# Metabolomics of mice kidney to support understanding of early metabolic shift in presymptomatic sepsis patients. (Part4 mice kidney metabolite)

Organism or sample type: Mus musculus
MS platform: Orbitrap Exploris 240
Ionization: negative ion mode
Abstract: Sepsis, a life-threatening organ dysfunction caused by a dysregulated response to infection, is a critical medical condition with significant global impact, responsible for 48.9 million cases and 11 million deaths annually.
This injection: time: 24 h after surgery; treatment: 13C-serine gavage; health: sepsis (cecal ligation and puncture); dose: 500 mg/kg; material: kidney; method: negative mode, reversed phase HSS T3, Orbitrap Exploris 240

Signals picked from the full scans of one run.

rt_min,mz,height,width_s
10.45,223.901,1.0e5,10
10.47,304.915,6.8e4,12
10.47,478.777,4.6e4,84
10.48,175.962,6.3e4,12
10.48,256.867,4.1e4,143
10.56,550.799,4.5e4,18
10.57,469.284,1.3e5,4
10.57,219.951,1.1e5,53
10.57,380.922,5.0e4,51
10.59,223.901,9.7e4,7
10.60,219.833,4.6e4,5
10.60,159.947,4.3e4,28
10.60,597.790,4.3e4,26
10.61,209.919,5.2e4,4
10.61,312.172,4.8e4,165
10.61,346.863,4.6e4,66
10.63,176.949,4.5e4,14
10.67,426.103,7.1e4,7
10.68,175.962,7.5e4,19
10.70,513.310,7.8e4,4
10.70,350.858,4.7e4,86
10.70,328.890,4.3e4,172
10.72,102.942,4.8e4,69
10.75,223.901,1.2e5,13
10.77,321.211,6.5e4,5
10.79,573.789,4.9e4,51
10.81,322.888,5.0e4,27
10.81,480.811,4.5e4,87
10.87,223.901,1.2e5,11
10.91,164.836,4.2e4,51
10.92,212.921,5.7e4,38
10.94,426.829,4.8e4,85
10.94,201.957,4.3e4,5
10.95,342.854,4.2e4,10
10.97,550.799,4.4e4,28
10.99,146.884,4.2e4,74
11.00,223.901,1.2e5,3
11.03,686.751,5.5e4,18
11.03,624.754,4.5e4,58
11.04,271.228,4.3e4,5
11.06,133.907,1.8e5,133
11.09,223.901,1.2e5,24
11.09,216.870,4.1e4,153
11.11,201.859,1.0e5,3
11.11,230.869,6.3e4,6
11.11,573.789,4.3e4,16
11.14,114.918,1.2e5,282
11.14,747.691,5.5e4,5
11.15,657.717,4.2e4,10
11.17,402.867,4.4e4,159
11.17,302.874,4.3e4,146
11.22,622.761,5.1e4,45
11.22,186.853,4.9e4,47
11.22,393.894,4.5e4,138
11.22,365.884,4.4e4,16
11.29,322.889,4.3e4,29
11.33,688.752,4.9e4,129
11.36,357.922,4.5e4,102
11.37,561.865,4.8e4,113
11.37,654.806,4.5e4,48
11.37,644.850,4.1e4,17
11.38,157.863,5.1e4,66
11.39,175.961,4.6e4,10
11.39,489.826,4.4e4,30
11.46,223.901,8.6e4,3
11.46,136.984,4.3e4,46
11.47,554.719,4.5e4,126
11.48,500.784,4.5e4,16
11.48,350.858,4.3e4,35
11.50,462.878,8.6e4,78
11.50,149.004,4.1e4,14
11.56,604.792,5.2e4,28
11.60,201.867,1.6e5,5
11.60,199.851,1.3e5,3
11.60,201.859,1.0e5,4
11.60,297.864,7.0e4,5
11.60,99.962,5.8e4,3
11.60,116.921,5.7e4,15
11.60,158.901,5.5e4,11
11.60,374.132,5.0e4,63
11.71,289.895,4.3e4,33
11.76,680.058,6.8e4,5
11.77,223.901,1.2e5,22
11.77,681.058,6.0e4,3
11.77,670.028,5.9e4,5
11.80,219.951,1.2e5,61
11.80,398.887,4.3e4,19
11.82,223.901,1.0e5,9
11.82,294.869,4.4e4,192
11.84,256.867,4.7e4,71
11.84,227.901,4.4e4,178
11.88,124.891,4.5e4,172
11.88,136.906,4.1e4,52
11.89,349.836,9.1e4,90
11.91,162.934,4.2e4,140
11.93,263.866,4.4e4,19
11.94,98.907,4.2e4,22
11.95,544.819,4.7e4,36
11.97,292.869,4.7e4,16
11.98,223.901,1.1e5,11
12.00,170.833,4.1e4,43
12.02,260.902,4.8e4,82
12.04,356.129,8.4e4,5
12.11,100.926,4.7e4,8
12.11,219.833,4.5e4,17
12.11,99.962,4.5e4,124
12.11,230.869,4.4e4,9
12.11,176.949,4.4e4,76
12.12,159.947,4.4e4,78
12.15,223.901,1.3e5,13
12.16,657.717,4.4e4,48
12.16,418.846,4.2e4,55
12.17,597.790,4.2e4,21
12.17,92.920,4.2e4,51
12.18,209.919,4.4e4,7
12.20,182.902,4.4e4,18
12.23,312.851,4.3e4,49
12.24,262.858,4.2e4,56
12.25,117.929,4.1e4,11
12.27,230.869,6.1e4,13
12.27,219.833,5.1e4,5
12.28,305.870,4.2e4,91
12.29,115.957,5.3e4,102
12.30,426.829,4.5e4,26
12.30,182.902,4.2e4,27
12.30,550.799,4.2e4,91
12.31,223.901,1.2e5,13
12.31,604.792,4.3e4,55
12.34,175.910,5.8e4,164
12.36,175.961,5.7e4,36
12.38,202.929,4.7e4,88
12.38,349.867,4.6e4,9
12.40,474.192,7.9e4,7
12.40,212.921,5.0e4,5
12.40,660.710,4.4e4,28
12.42,464.164,8.8e4,7
12.43,454.135,6.0e4,7
12.43,544.818,4.4e4,5
12.43,117.929,4.2e4,19
12.45,219.951,1.2e5,110
12.45,369.877,4.2e4,27
12.47,175.962,5.2e4,6
12.48,350.858,4.5e4,24
12.49,212.921,4.4e4,45
12.49,210.916,4.1e4,55
12.50,231.871,4.7e4,7
12.53,554.719,4.4e4,59
12.59,573.789,5.5e4,31
12.60,413.195,4.6e4,36
12.61,223.901,1.2e5,16
12.61,222.841,7.6e4,19
12.61,135.895,4.7e4,38
12.64,175.961,6.8e4,14
12.65,302.874,4.4e4,13
12.72,191.932,4.3e4,5
12.72,790.695,4.2e4,5
12.75,175.961,5.4e4,7
12.76,390.873,5.3e4,129
12.76,350.858,4.4e4,30
12.78,115.903,4.3e4,45
12.80,251.915,4.2e4,49
12.81,544.818,4.2e4,24
12.82,496.790,5.2e4,63
12.82,365.884,4.7e4,145
12.87,146.884,4.1e4,47
12.90,271.893,4.8e4,11
12.92,256.867,4.1e4,41
12.94,413.195,5.3e4,71
12.94,660.710,4.6e4,5
12.98,98.907,4.4e4,66
13.01,536.166,7.1e4,6
13.01,458.129,5.2e4,6
13.02,477.141,1.7e5,6
13.02,474.192,1.4e5,7
13.02,490.112,7.4e4,7
13.03,487.170,8.6e4,5
13.03,766.053,7.5e4,5
13.03,429.267,5.7e4,5
13.03,451.808,4.3e4,73
13.04,492.109,6.4e4,6
13.04,526.137,5.6e4,7
13.04,542.180,4.2e4,4
13.05,248.922,4.2e4,14
13.06,518.832,4.2e4,16
13.09,187.861,5.5e4,36
13.10,346.863,4.7e4,133
13.17,527.808,4.5e4,92
13.20,205.883,5.4e4,7
13.20,597.790,4.5e4,67
13.21,172.909,4.6e4,257
13.21,84.991,4.3e4,40
13.22,519.778,4.6e4,63
13.23,219.952,1.0e5,5
13.25,486.787,4.7e4,141
13.27,251.915,4.4e4,36
13.31,306.925,4.1e4,23
13.32,573.789,4.7e4,10
13.36,136.984,4.4e4,78
13.36,673.742,4.3e4,49
13.39,372.901,5.8e4,66
13.42,212.921,5.6e4,26
13.43,312.851,4.6e4,19
13.43,604.792,4.5e4,50
13.44,201.859,1.0e5,3
13.44,165.894,8.5e4,26
13.44,116.921,5.4e4,16
13.44,298.857,5.0e4,4
13.44,197.808,4.2e4,23
13.47,654.806,4.7e4,111
13.47,171.932,4.5e4,99
13.47,191.932,4.5e4,5
13.54,548.798,6.0e4,71
13.54,121.923,5.1e4,75
13.54,500.784,4.4e4,53
13.54,182.902,4.2e4,48
13.56,175.962,5.8e4,36
13.56,342.825,4.1e4,49
13.57,223.901,1.3e5,84
13.57,164.836,4.5e4,43
13.61,312.836,1.9e5,3
13.61,230.869,6.8e4,7
13.61,219.833,5.0e4,15
13.63,350.858,5.2e4,39
13.63,302.874,4.4e4,41
13.64,462.878,7.6e4,112
13.65,121.913,4.6e4,8
13.67,244.884,4.1e4,23
13.70,305.860,4.1e4,26
13.71,393.894,4.4e4,53
13.71,292.869,4.4e4,52
13.72,191.932,4.2e4,9
13.73,451.808,4.5e4,21
13.73,544.819,4.4e4,12
13.75,212.921,6.1e4,36
13.77,92.920,4.1e4,33
13.84,136.984,4.5e4,53
13.84,480.811,4.2e4,60
13.88,610.810,4.9e4,181
13.88,124.891,4.5e4,12
13.91,524.775,4.8e4,29
13.94,309.857,4.8e4,236
13.94,115.903,4.2e4,30
13.95,597.790,4.7e4,13
13.95,305.870,4.2e4,69
13.96,672.780,4.3e4,28
13.97,175.961,5.7e4,6
14.01,191.932,4.2e4,23
14.01,550.799,4.1e4,83
14.04,372.901,4.4e4,15
14.05,195.874,4.9e4,212
14.07,322.889,4.4e4,16
14.09,162.934,4.3e4,26
14.11,660.710,4.5e4,34
14.13,205.014,4.1e4,72
14.15,159.947,4.7e4,41
14.15,209.919,4.3e4,6
14.17,219.845,4.4e4,94
14.18,223.901,1.4e5,5
14.19,197.808,4.4e4,43
14.19,604.792,4.3e4,26
14.25,292.883,4.3e4,78
14.29,372.901,4.3e4,20
14.31,157.863,4.5e4,42
14.36,223.901,1.2e5,11
14.36,330.899,5.1e4,21
14.37,175.961,6.8e4,11
14.41,610.810,4.1e4,28
14.42,444.106,8.6e4,16
14.42,227.901,4.2e4,127
14.43,410.198,9.1e4,3
14.43,480.180,5.3e4,14
14.43,355.158,5.0e4,32
14.44,402.164,2.8e5,11
14.44,460.213,1.7e5,13
14.44,428.187,8.1e4,9
14.44,466.161,7.8e4,14
14.44,498.139,5.5e4,7
14.44,650.459,4.3e4,3
14.45,456.132,9.9e4,13
14.45,473.191,6.5e4,13
14.45,712.458,4.7e4,9
14.45,597.791,4.4e4,13
14.46,470.198,8.5e4,9
14.46,304.909,6.6e4,14
14.46,440.155,6.1e4,11
14.47,474.192,2.9e5,14
14.47,464.164,1.9e5,15
14.47,454.135,1.3e5,14
14.47,450.184,1.3e5,14
14.47,212.921,5.2e4,11
14.47,461.216,4.9e4,14
14.47,92.920,4.1e4,18
14.49,452.181,5.2e4,10
14.49,445.239,5.0e4,11
14.49,633.167,5.0e4,12
14.49,622.761,5.0e4,139
14.49,414.851,4.1e4,14
14.50,487.170,6.3e4,13
14.51,402.867,4.6e4,48
14.51,130.940,4.3e4,47
14.52,446.103,8.0e4,17
14.53,223.902,1.1e5,22
14.55,604.792,4.4e4,9
14.55,220.945,4.2e4,7
14.55,84.991,4.1e4,41
14.56,182.902,5.0e4,28
14.58,304.915,8.3e4,43
14.58,175.961,5.8e4,12
14.58,398.887,4.2e4,6
14.58,187.889,4.1e4,25
14.68,462.878,8.2e4,12
14.69,209.919,5.3e4,7
14.69,478.777,4.1e4,78
14.74,393.894,4.3e4,12
14.77,173.876,4.5e4,7
14.77,673.742,4.3e4,20
14.77,191.932,4.2e4,5
14.81,686.751,6.0e4,11
14.84,436.132,4.7e4,182
14.84,672.780,4.1e4,7
14.85,223.902,1.2e5,7
14.85,188.888,4.1e4,10
14.89,219.951,1.2e5,51
